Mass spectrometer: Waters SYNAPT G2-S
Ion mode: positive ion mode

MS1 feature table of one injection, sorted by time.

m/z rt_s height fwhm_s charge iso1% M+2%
288.9193 23 4.3e2 28 - - -
142.9630 26 6.3e2 36 - - -
105.9629 34 4.7e3 16 - - -
107.9596 34 2.4e3 12 - - -
153.9481 34 1.4e3 15 - - -
112.9666 34 1.3e3 20 - - -
214.9149 34 1.0e3 44 - - -
110.0091 34 1.0e3 16 - - -
256.8529 34 8.6e2 16 - - -
309.9356 38 8.0e2 20 - - -
288.9216 38 6.5e2 36 - - -
365.1039 46 4.8e3 16 - - -
131.9298 50 2.5e3 21 - - -
173.0780 54 1.4e3 23 - - -
286.9205 66 6.2e2 41 - - -
217.1041 70 2.1e3 56 1 13 -
192.9473 78 6.4e2 24 - - -
269.9120 78 5.0e2 92 - - -
216.9409 82 6.2e2 56 - - -
199.1808 82 5.1e2 61 - - -
134.9418 90 6.0e2 23 - - -
209.9382 90 4.4e2 41 - - -
381.0785 93 7.1e2 56 - - -
288.9229 93 6.2e2 20 - - -
213.9220 102 4.3e2 36 - - -
194.1174 106 2.1e3 28 - - -
142.9642 106 6.5e2 16 - - -
178.1225 110 5.5e2 36 - - -
210.1112 110 4.7e2 20 - - -
173.0783 114 3.7e3 15 - - -
201.0725 118 1.1e3 25 - - -
755.6144 118 8.2e2 12 - - -
217.1041 121 5.3e3 15 - - -
261.1308 121 5.2e3 12 - - -
157.0832 121 3.9e3 25 - - -
755.3696 121 1.5e3 20 - - -
219.0535 121 7.1e2 28 - - -
158.0967 121 4.7e2 45 - - -
166.0836 126 1.1e3 25 - - -
780.5811 126 5.2e2 36 - - -
215.0891 126 5.1e2 28 - - -
305.1564 130 5.9e3 16 - - -
114.0912 130 9.3e2 21 - - -
282.2204 130 4.6e2 132 - - -
225.1091 134 6.2e3 16 - - -
267.1200 138 7.9e2 28 - - -
127.9791 138 4.1e2 71 - - -
223.0935 143 2.4e3 15 - - -
241.8859 143 5.7e2 23 - - -
213.1096 146 1.3e3 32 - - -
171.0992 146 1.2e3 20 - - -
103.9555 146 7.4e2 61 - - -
174.1273 146 4.9e2 48 - - -
215.1250 149 6.5e3 15 - - -
245.8926 149 4.9e2 28 - - -
181.9860 149 4.6e2 92 - - -
555.2961 149 4.1e2 20 - - -
251.1254 154 1.3e3 28 - - -
140.9943 154 7.0e2 49 - - -
682.3397 158 3.1e3 21 - - -
682.1704 158 2.7e3 25 - - -
818.8045 158 1.9e3 16 - - -
650.6558 158 7.3e2 25 - - -
102.9544 158 5.5e2 104 - - -
784.1918 162 8.3e3 25 - - -
784.3918 162 8.1e3 16 - - -
653.8278 162 7.9e3 16 - - -
653.6614 162 7.9e3 16 3 88 -
784.5928 162 6.5e3 16 - - -
654.1612 162 4.0e3 21 - - -
784.7930 162 3.8e3 16 - - -
783.9908 162 3.6e3 16 - - -
653.4934 162 3.4e3 21 - - -
560.4234 162 1.4e3 28 - - -
650.4902 162 8.9e2 28 - - -
124.9647 162 5.0e2 41 - - -
114.9648 171 1.1e3 41 - - -
104.0083 171 5.4e2 116 - - -
182.9616 171 4.4e2 105 - - -
154.9900 171 4.2e2 40 - - -
112.9666 182 6.0e2 112 - - -
317.1215 182 5.9e2 25 - - -
182.0574 182 4.1e2 173 - - -
295.1495 186 4.5e2 31 - - -
156.0420 190 1.1e3 208 - - -
679.1703 194 2.4e3 21 - - -
814.6030 194 1.7e3 20 - - -
647.6612 194 1.0e3 20 - - -
245.8951 194 6.6e2 64 - - -
142.9621 194 4.4e2 28 - - -
780.7886 199 1.3e4 12 - - -
780.5892 199 1.2e4 12 - - -
650.6581 199 7.7e3 12 3 76 -
650.8260 199 7.0e3 12 - - -
651.1595 199 4.0e3 12 - - -
781.3942 199 2.0e3 12 - - -
647.4956 199 6.3e2 20 3 150 -
647.9944 199 5.7e2 33 - - -
780.9897 202 8.5e3 15 - - -
781.1907 202 5.1e3 12 - - -
